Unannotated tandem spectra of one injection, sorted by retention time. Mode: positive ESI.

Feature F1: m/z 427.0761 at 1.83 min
#m/z (Th), I
82.8780, 2
98.9766, 2
158.9962, 4
163.9441, 2
170.9967, 7
177.0073, 4
182.9966, 4
189.0078, 9
201.0068, 10
219.0178, 11
231.0161, 3
237.0281, 5
243.0176, 15
261.0280, 100
265.0230, 13
269.2015, 2
273.0280, 7
279.0387, 62
291.0384, 16
321.0493, 44
321.0849, 4
333.0458, 2
336.6702, 4
336.7092, 3
351.0575, 6
381.0704, 2
399.0802, 3
427.0765, 17

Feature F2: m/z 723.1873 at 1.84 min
#m/z (Th), I
189.0039, 4
234.8268, 4
261.0284, 47
273.0275, 4
279.0388, 20
282.9953, 4
291.0385, 12
321.0494, 42
351.0591, 10
381.0696, 49
399.0808, 54
441.0911, 100
536.4842, 4

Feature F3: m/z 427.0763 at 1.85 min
#m/z (Th), I
83.0284, 3
161.1335, 3
170.9961, 10
176.9088, 3
189.0071, 12
201.0075, 10
219.0166, 14
222.0060, 3
233.1595, 3
237.0288, 6
243.0175, 18
261.0280, 100
265.0229, 18
273.0288, 9
278.0546, 4
279.0386, 56
291.0386, 18
321.0498, 37
321.0853, 6
333.0482, 4
351.0595, 5
353.9538, 3
359.1008, 3
399.0829, 4
405.9040, 3
427.0758, 21

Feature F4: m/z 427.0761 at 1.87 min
#m/z (Th), I
77.0707, 2
82.8801, 2
98.9761, 3
129.0406, 2
158.9966, 10
162.9913, 3
170.9961, 10
177.0067, 3
182.9965, 2
189.0074, 11
201.0071, 10
219.0167, 13
237.0275, 7
243.0171, 19
247.0129, 3
261.0279, 100
265.0223, 17
273.0273, 11
279.0384, 62
291.0388, 16
309.0498, 3
321.0491, 42
333.0485, 4
336.6683, 5
351.0610, 6
381.0705, 3
399.0817, 4
427.0761, 23

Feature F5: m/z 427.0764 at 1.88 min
#m/z (Th), I
170.9964, 10
189.0070, 9
197.0050, 4
201.0073, 11
219.0175, 11
232.9779, 4
237.0275, 6
243.0174, 18
247.0114, 4
261.0280, 100
265.0231, 14
273.0273, 8
279.0387, 60
279.0668, 7
291.0388, 19
304.0831, 4
321.0494, 43
336.6592, 8
351.0582, 5
427.0763, 21

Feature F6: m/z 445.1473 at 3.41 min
#m/z (Th), I
122.1466, 5
352.9887, 5
445.1471, 100

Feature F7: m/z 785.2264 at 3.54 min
#m/z (Th), I
229.0469, 12
391.1001, 29
417.1155, 100
431.2319, 2
593.1979, 2
619.8568, 2
695.7514, 3

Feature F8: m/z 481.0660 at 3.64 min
#m/z (Th), I
50.0509, 3
82.8850, 3
119.9239, 3
177.0546, 18
189.0540, 4
291.0164, 11
301.1071, 8
309.0278, 26
312.2078, 3
319.1173, 100
351.0361, 4
435.0601, 3
453.0709, 6

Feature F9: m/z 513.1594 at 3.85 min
#m/z (Th), I
151.8767, 2
217.0496, 42
235.0597, 13
313.9538, 2
513.1578, 100

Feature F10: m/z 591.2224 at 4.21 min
#m/z (Th), I
102.0375, 1
131.0634, 2
149.0743, 100
151.0390, 67
191.0848, 1
222.0761, 4
261.1266, 38
275.1076, 1
279.1371, 4
295.0811, 2
299.1060, 39
313.0911, 1
411.1585, 10
461.1601, 4
573.2094, 2

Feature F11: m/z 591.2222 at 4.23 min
#m/z (Th), I
91.8808, 2
149.0744, 100
149.8136, 2
151.0389, 64
222.0768, 3
261.1268, 42
279.1370, 5
295.0832, 3
299.1059, 44
313.0927, 4
364.2116, 3
367.9073, 2
379.9630, 2
411.1598, 12
461.1605, 3
517.5045, 2

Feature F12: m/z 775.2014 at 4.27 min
#m/z (Th), I
61.9670, 2
107.0281, 3
109.0286, 9
126.0778, 3
172.8782, 2
191.0695, 3
217.0495, 69
235.0600, 51
261.0772, 4
299.0923, 5
303.9774, 3
325.0707, 5
343.0806, 12
361.0917, 88
379.1017, 26
399.2962, 3
409.9977, 3
451.1385, 100
613.1555, 66

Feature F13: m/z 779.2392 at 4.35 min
#m/z (Th), I
68.9704, 2
85.0292, 2
151.0383, 4
207.0653, 97
245.9234, 2
249.0757, 100
272.9048, 2
310.2842, 2
369.1170, 21
369.1550, 2
411.1290, 40
411.1953, 6
747.0433, 2

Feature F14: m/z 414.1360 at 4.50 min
#m/z (Th), I
85.0291, 2
99.0444, 1
151.0390, 11
152.0424, 9
153.0438, 5
154.0466, 3
207.0657, 2
208.0681, 4
209.0707, 2
210.0737, 2
249.0755, 40
250.0789, 90
251.0810, 72
252.0836, 100

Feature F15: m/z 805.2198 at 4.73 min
#m/z (Th), I
85.0290, 2
151.0390, 9
167.0693, 2
177.0554, 1
193.0494, 6
217.0499, 2
235.0600, 100
247.0600, 47
266.2216, 1
277.0701, 1
385.1275, 2
397.1132, 24
409.1134, 1
481.1129, 3
805.2142, 2

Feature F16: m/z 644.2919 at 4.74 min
#m/z (Th), I
167.0701, 7
217.0874, 6
263.1082, 4
279.1228, 11
319.0974, 8
323.1288, 6
351.1236, 16
383.1484, 100
415.1744, 15
458.8039, 5
514.5673, 4
572.1099, 4

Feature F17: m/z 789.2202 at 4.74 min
#m/z (Th), I
109.0287, 5
151.0390, 1
161.0601, 1
217.0494, 100
235.0600, 14
249.0755, 71
261.0397, 3
299.0906, 1
325.0694, 4
343.0810, 14
361.0915, 38
379.1022, 24
395.1300, 1
411.1279, 3
505.1332, 1
557.1647, 2
627.1706, 5

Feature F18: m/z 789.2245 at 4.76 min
#m/z (Th), I
109.0287, 5
151.0391, 2
217.0495, 100
235.0600, 14
249.0756, 74
261.0391, 4
269.0808, 1
299.0913, 1
325.0705, 4
343.0812, 13
361.0916, 42
379.1021, 25
411.1277, 3
505.1338, 3
627.1713, 6

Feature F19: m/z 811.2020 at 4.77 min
#m/z (Th), I
104.0837, 3
134.8947, 2
145.0282, 3
177.0546, 97
185.0488, 3
233.0831, 4
245.0818, 3
254.1687, 3
257.0808, 11
271.0565, 13
275.0917, 5
377.1216, 6
395.1332, 14
401.0844, 12
451.1375, 8
456.3502, 3
489.8992, 3
563.1392, 7
571.1816, 20
619.2168, 4
649.1523, 99
649.2609, 6
811.2051, 100

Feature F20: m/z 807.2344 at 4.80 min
#m/z (Th), I
109.0288, 4
151.0387, 3
217.0495, 90
235.0602, 13
249.0756, 100
261.0393, 2
277.0708, 1
325.0708, 3
343.0811, 12
361.0915, 49
379.1019, 27
411.1271, 3
487.1219, 1
505.1357, 3
541.1591, 1
627.1703, 12

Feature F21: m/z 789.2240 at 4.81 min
#m/z (Th), I
109.0287, 3
151.0391, 2
217.0495, 100
235.0602, 12
249.0756, 68
261.0392, 2
277.0693, 2
299.0915, 2
325.0714, 3
343.0808, 11
361.0917, 39
379.1019, 24
411.1294, 3
505.1315, 3
541.1551, 2
627.1720, 6
714.8826, 1

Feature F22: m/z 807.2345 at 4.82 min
#m/z (Th), I
109.0286, 4
151.0396, 4
217.0495, 87
228.8086, 2
235.0588, 14
249.0756, 100
261.0393, 3
325.0715, 4
326.1789, 2
343.0820, 14
361.0914, 49
379.1020, 29
411.1270, 5
627.1712, 12

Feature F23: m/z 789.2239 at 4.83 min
#m/z (Th), I
188.9090, 6
217.0495, 100
235.0601, 9
249.0757, 54
293.9570, 6
343.0819, 12
361.0926, 34
379.1014, 16
602.7960, 7

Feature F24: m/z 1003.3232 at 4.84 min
#m/z (Th), I
145.0284, 6
177.0546, 100
247.0963, 9
259.0963, 13
273.0770, 2
273.1123, 1
285.1117, 1
289.1067, 22
301.1049, 2
313.1070, 10
331.1172, 2
339.1066, 5
343.1172, 2
355.1176, 14
373.1318, 5
391.1391, 16
405.1320, 2
409.1492, 10
415.1177, 2
419.1473, 3
421.1643, 2
423.1443, 2
433.1128, 4
447.1435, 12
465.1540, 39
543.1844, 2
585.1957, 19
747.1412, 2

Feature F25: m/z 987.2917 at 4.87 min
#m/z (Th), I
162.0313, 6
163.0388, 100
247.0953, 26
259.0969, 26
273.0752, 34
275.0911, 62
285.0753, 6
288.0988, 45
289.1075, 41
291.0860, 7
301.1064, 9
307.0608, 10
313.1074, 14
317.1043, 8
335.0917, 6
341.1032, 9
355.1179, 15
363.0879, 17
373.1245, 6
381.0968, 11
391.1376, 22
409.1483, 30
417.1171, 9
433.1284, 13
451.1382, 47
570.1732, 93
571.1810, 85
654.8424, 6

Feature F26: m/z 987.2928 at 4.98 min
#m/z (Th), I
163.0391, 87
233.0811, 11
247.0960, 43
259.0968, 59
273.0750, 34
275.0909, 49
288.0992, 49
289.1076, 100
313.1069, 38
355.1170, 38
363.0862, 20
371.0917, 37
381.0798, 11
391.1383, 74
399.0859, 74
409.1507, 53
417.1009, 12
433.1285, 11
451.1398, 44
570.1738, 91
571.1815, 83
579.1491, 24
669.1742, 12
687.1830, 42
806.2192, 11
807.2235, 11
867.2478, 16
969.2740, 15

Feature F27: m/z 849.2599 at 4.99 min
#m/z (Th), I
119.0494, 1
147.0441, 100
165.0537, 1
177.0546, 1
233.0806, 1
239.0701, 1
245.0806, 2
257.0805, 6
275.0909, 6
291.0870, 4
299.0922, 3
309.0977, 3
329.1009, 1
341.1016, 2
359.1124, 2
377.1222, 7
395.1338, 18
403.1160, 1
421.1285, 11
507.2031, 3
525.2106, 6
541.1706, 59
703.2220, 3

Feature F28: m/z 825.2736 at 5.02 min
#m/z (Th), I
145.0286, 4
149.0603, 2
177.0545, 100
181.0502, 3
191.0715, 6
192.0745, 3
209.0806, 11
210.0851, 5
247.0970, 9
259.0953, 12
263.0923, 2
285.1121, 2
289.1065, 19
313.1068, 8
325.1090, 2
339.1079, 5
343.1169, 3
355.1182, 14
373.1255, 3
375.1221, 3
380.8249, 2
391.1393, 11
405.1332, 4
409.1464, 9
419.1517, 5
447.1440, 13
465.1544, 33
585.1954, 12

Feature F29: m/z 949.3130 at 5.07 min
#m/z (Th), I
132.1490, 2
147.0439, 39
177.0545, 5
257.0809, 4
275.0927, 3
309.0958, 5
313.1080, 3
338.2196, 2
397.1339, 3
479.1694, 6
521.1803, 100
545.1826, 4
587.1904, 33
611.1676, 5
623.2123, 4
641.2230, 19
667.2162, 6
683.2316, 3
697.6866, 2
787.2617, 15
803.2763, 4

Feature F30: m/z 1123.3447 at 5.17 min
#m/z (Th), I
119.0495, 5
147.0440, 100
217.0496, 24
247.0958, 5
259.0960, 10
289.1082, 18
365.1003, 19
389.1021, 6
391.1383, 9
407.1118, 27
409.1488, 8
431.1131, 14
449.1231, 23
467.1324, 8
473.1253, 12
511.1400, 7
515.1336, 7
533.1415, 7
551.1529, 9
553.1491, 12
569.1635, 15
595.1584, 7
715.2020, 16
737.2223, 9
857.2584, 12
977.2991, 9
1003.2927, 5
1123.3539, 5

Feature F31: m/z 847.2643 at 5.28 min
#m/z (Th), I
91.9853, 2
147.0445, 8
151.0392, 7
164.2000, 2
165.0555, 2
193.0494, 5
220.8869, 2
226.0754, 2
235.0363, 4
235.0601, 79
247.0596, 12
283.9493, 2
289.1069, 100
397.1130, 17
451.1582, 16

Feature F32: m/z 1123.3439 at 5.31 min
#m/z (Th), I
147.0440, 100
151.0387, 5
259.0957, 8
289.1067, 20
299.0908, 24
309.0968, 7
313.1060, 8
323.0911, 6
355.1173, 7
365.1015, 36
391.1389, 8
407.1106, 15
409.1480, 6
431.1112, 10
449.1234, 24
467.1349, 12
473.1214, 11
511.1366, 11
551.1554, 9
553.1452, 8
569.1649, 18
595.1589, 10
695.2126, 11
715.2006, 20
737.2187, 6
857.2633, 15
977.3054, 8
1003.3006, 6

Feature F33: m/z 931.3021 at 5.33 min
#m/z (Th), I
147.0441, 100
259.0605, 5
309.0977, 11
335.1278, 6
337.1075, 26
347.0895, 9
361.1073, 7
365.1023, 33
389.1022, 5
403.1150, 7
431.1122, 14
449.1224, 10
467.1332, 11
485.1453, 24
509.1600, 8
527.1699, 56
545.1796, 13
551.1709, 8
569.1770, 8
593.1802, 12
611.1863, 12
629.2008, 26
647.2128, 42
665.2207, 36
695.2105, 6
713.2246, 8
731.2301, 6
785.2642, 6

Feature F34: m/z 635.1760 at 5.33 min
#m/z (Th), I
73.0691, 2
75.0862, 2
81.0500, 2
151.0390, 11
183.8621, 3
211.0755, 20
217.0493, 5
235.0602, 5
239.0701, 100
261.7695, 3
263.0684, 4
275.0699, 6
297.0746, 6
317.0795, 3
329.0800, 6
346.9584, 2
347.0900, 4
425.3876, 3
429.1334, 4
471.1109, 12
472.1156, 10
473.1235, 69
497.1200, 3
509.1228, 7
635.1740, 25

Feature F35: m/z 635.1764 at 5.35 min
#m/z (Th), I
151.0395, 8
211.0752, 16
217.0500, 7
235.0605, 11
239.0701, 100
257.0802, 4
263.0700, 4
275.0686, 4
329.0811, 4
379.0992, 5
429.1324, 7
468.4983, 4
471.1103, 8
472.1176, 9
473.1229, 61
635.1705, 24

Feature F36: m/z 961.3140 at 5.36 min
#m/z (Th), I
145.0284, 14
177.0545, 100
259.0609, 4
297.8386, 4
337.1055, 20
339.1090, 6
347.0921, 5
365.1020, 20
403.1184, 5
431.1127, 8
449.1272, 5
467.1344, 12
485.1458, 11
509.1588, 6
527.1713, 31
551.1686, 4
569.1744, 7
593.1740, 6
611.1903, 11
629.1999, 18
635.1881, 4
647.2116, 32
665.2218, 20
713.2219, 6
731.2336, 5
749.2389, 5
767.2474, 4
785.2644, 7

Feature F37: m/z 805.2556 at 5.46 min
#m/z (Th), I
62.9217, 2
99.1259, 2
151.0392, 14
167.0701, 4
193.0495, 98
235.0599, 95
247.0600, 13
247.0972, 13
270.8424, 3
289.1069, 100
289.1385, 6
355.1012, 16
397.1125, 19
397.1593, 4
451.1595, 21
469.8091, 3

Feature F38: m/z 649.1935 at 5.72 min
#m/z (Th), I
191.0699, 68
239.0686, 11
257.0429, 19
297.0756, 20
303.2340, 11
401.0854, 55
469.1268, 30
487.1384, 100

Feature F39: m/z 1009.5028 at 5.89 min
#m/z (Th), I
207.0655, 36
212.8530, 4
217.0502, 10
221.0804, 4
237.1115, 4
249.0757, 7
307.1904, 3
317.1765, 4
336.7149, 7
336.7558, 7
361.0919, 6
443.3158, 100
461.3251, 41
479.3327, 15
496.3450, 3
508.1293, 4
1009.4957, 6

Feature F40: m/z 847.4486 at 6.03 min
#m/z (Th), I
60.0680, 1
81.0705, 1
207.0649, 19
223.0972, 2
237.1119, 3
249.1124, 2
293.1716, 2
307.1919, 2
351.1048, 2
375.2570, 2
387.2552, 3
443.3154, 100
461.3263, 16
479.3364, 12
645.5814, 2
716.3135, 2

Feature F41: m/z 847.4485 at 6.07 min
#m/z (Th), I
82.8735, 2
90.8964, 1
90.9028, 1
95.0857, 2
155.8260, 1
156.1205, 1
164.9272, 1
199.0606, 2
207.0652, 19
223.0972, 2
237.1128, 6
249.1113, 6
263.1270, 2
281.9631, 1
305.1751, 2
307.1900, 3
317.1756, 2
319.1907, 2
336.7506, 3
336.8176, 1
344.1974, 1
369.1176, 2
387.2513, 3
425.4715, 1
443.3154, 100
461.3257, 36
479.3374, 12
745.8826, 2

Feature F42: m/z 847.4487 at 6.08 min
#m/z (Th), I
66.0753, 2
207.0646, 19
207.7871, 2
223.0972, 3
237.1118, 5
249.1120, 7
263.1272, 2
299.2552, 2
305.1738, 3
307.1903, 2
319.1919, 3
336.7485, 4
336.7862, 3
351.1087, 2
387.2509, 2
443.3155, 100
461.3261, 37
479.3367, 12
488.0824, 2
543.3010, 2
554.7478, 2
705.2989, 2
745.8010, 3

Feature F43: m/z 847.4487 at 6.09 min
#m/z (Th), I
207.0645, 14
336.7804, 23
443.3153, 100
461.3265, 32
479.3390, 14
508.0993, 7
606.5363, 7
746.0043, 10

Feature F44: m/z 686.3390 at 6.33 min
#m/z (Th), I
65.0454, 6
77.8995, 6
128.9725, 6
165.0936, 7
167.0714, 19
186.9711, 5
193.0864, 7
197.0817, 22
217.0867, 24
219.1023, 15
330.1101, 14
336.7455, 13
351.1239, 26
371.1525, 12
383.1485, 100
383.1932, 9
415.1760, 16

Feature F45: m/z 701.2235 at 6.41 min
#m/z (Th), I
56.0769, 3
113.8376, 3
147.0440, 100
259.0960, 5
289.1063, 13
313.1056, 5
417.1310, 6
435.1439, 46
471.5136, 4
555.1851, 7

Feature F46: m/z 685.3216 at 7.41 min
#m/z (Th), I
57.0707, 6
61.0292, 100
117.0912, 25
173.1535, 20

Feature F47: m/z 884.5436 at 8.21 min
#m/z (Th), I
187.0366, 2
453.3331, 2
454.3405, 2
473.1952, 2
474.2047, 3
506.2293, 2
517.2228, 3
530.2330, 2
533.2145, 12
534.2223, 6
545.2181, 26
546.2209, 2
547.2329, 12
548.2373, 6
562.2576, 5
574.2172, 3
579.2606, 1
592.2640, 2
593.2744, 5
594.2780, 8
605.2388, 26
606.2465, 24
607.2531, 12
608.2584, 10
852.5165, 6
856.5460, 2
866.5261, 7
884.5430, 100

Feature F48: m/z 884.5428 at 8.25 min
#m/z (Th), I
187.0367, 3
453.3333, 5
454.3365, 5
473.1962, 3
474.2051, 3
506.2314, 2
517.2198, 3
530.2341, 2
533.2142, 14
534.2223, 8
545.2183, 27
546.2238, 2
547.2338, 15
548.2361, 6
562.2562, 5
573.2138, 2
574.2186, 3
592.2663, 3
593.2741, 7
594.2789, 8
605.2392, 27
606.2463, 24
607.2540, 11
608.2582, 10
852.5165, 5
856.5461, 1
866.5267, 8
884.5430, 100

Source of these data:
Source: Aloe camperi
Instrument: Orbitrap Fusion
Study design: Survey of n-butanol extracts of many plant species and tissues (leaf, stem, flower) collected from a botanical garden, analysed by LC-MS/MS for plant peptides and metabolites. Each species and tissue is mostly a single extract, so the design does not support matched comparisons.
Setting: botanical garden, adult live plants
Material: leaf
Dataset: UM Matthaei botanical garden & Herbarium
